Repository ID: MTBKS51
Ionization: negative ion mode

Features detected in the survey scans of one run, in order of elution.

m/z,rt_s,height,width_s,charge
128.930,709,5.1e0,5,-
172.829,710,5.7e1,24,-
100.929,710,2.2e1,12,-
138.870,710,1.2e1,5,-
279.156,710,7.1e0,5,-
163.849,711,1.0e1,3,-
159.865,711,8.1e0,5,-
112.987,711,7.1e0,3,-
206.821,711,6.1e0,6,-
174.871,711,4.6e0,4,-
183.017,711,1.0e1,7,-
168.838,712,4.9e1,7,-
206.975,713,1.3e1,4,-
161.864,714,1.5e1,6,-
160.841,715,5.2e1,40,-
127.869,715,2.5e1,6,-
141.868,715,1.0e1,3,-
160.840,716,5.7e1,5,-
120.900,716,4.1e0,4,-
112.984,717,7.1e0,3,-
129.869,717,6.1e0,5,-
187.980,717,5.1e0,5,-
173.824,717,6.1e0,5,-
300.873,717,4.1e0,5,-
125.874,718,3.0e1,30,-
486.285,718,8.3e0,3,-
101.931,718,8.1e0,5,-
208.820,719,8.4e0,4,-
162.980,719,1.1e1,11,-
249.155,719,6.1e0,4,-
174.829,720,3.2e1,19,-
265.141,720,1.1e1,4,-
485.282,720,2.5e1,8,-
171.835,720,8.1e0,5,-
141.864,721,1.2e1,7,-
117.927,722,2.0e1,16,-
100.928,722,2.7e1,11,-
183.012,722,1.3e1,8,-
102.947,723,2.0e1,6,-
136.874,723,2.5e1,4,-
405.262,723,1.3e1,8,-
159.870,725,1.2e1,4,-
168.838,725,4.8e1,12,-
485.275,725,2.5e1,10,-
161.858,725,1.7e1,3,-
125.923,725,6.1e0,4,-
143.865,726,9.0e0,3,-
164.835,727,1.8e1,9,-
141.869,727,1.5e1,4,-
138.869,727,1.8e1,5,-
405.259,728,2.0e1,7,-
136.869,728,1.7e1,7,-
129.865,728,9.1e0,8,-
183.016,730,1.9e1,6,-
314.738,730,1.2e1,4,-
195.808,730,4.6e1,3,-
200.851,730,8.1e0,4,-
178.970,731,9.9e0,4,-
143.864,731,6.3e0,5,-
172.829,732,5.5e1,11,-
206.972,732,7.1e0,5,-
445.231,733,7.1e0,5,-
176.826,733,1.3e1,5,-
180.855,733,1.1e1,7,-
112.987,733,7.1e0,6,-
178.976,733,6.1e0,5,-
321.202,733,6.1e0,5,-
117.926,734,1.6e1,3,-
135.896,734,8.1e0,8,-
241.782,734,7.1e0,4,-
201.800,734,6.7e0,6,-
173.830,734,6.1e0,4,-
309.168,735,5.1e0,3,-
195.810,736,4.5e1,6,-
140.866,736,1.1e1,4,-
174.832,737,3.1e1,5,-
100.931,737,2.9e1,13,-
162.977,737,8.0e0,5,-
137.872,737,4.1e0,5,-
141.866,737,1.4e1,9,-
174.828,738,4.1e1,14,-
199.803,739,3.7e1,7,-
159.862,739,8.1e0,4,-
405.272,739,1.9e1,3,-
102.946,739,1.6e1,8,-
118.900,740,1.0e1,5,-
134.890,741,3.7e1,12,-
138.872,741,1.5e1,3,-
101.933,741,8.8e0,6,-
195.810,742,5.7e1,12,-
485.284,742,3.2e1,10,-
161.866,742,1.3e1,4,-
171.828,742,5.1e0,6,-
127.871,742,1.9e1,5,-
182.860,742,9.5e0,2,-
177.846,744,5.1e0,5,-
174.831,745,3.4e1,6,-
125.873,745,2.1e1,7,-
138.865,745,1.1e1,4,-
312.170,745,4.7e0,6,-
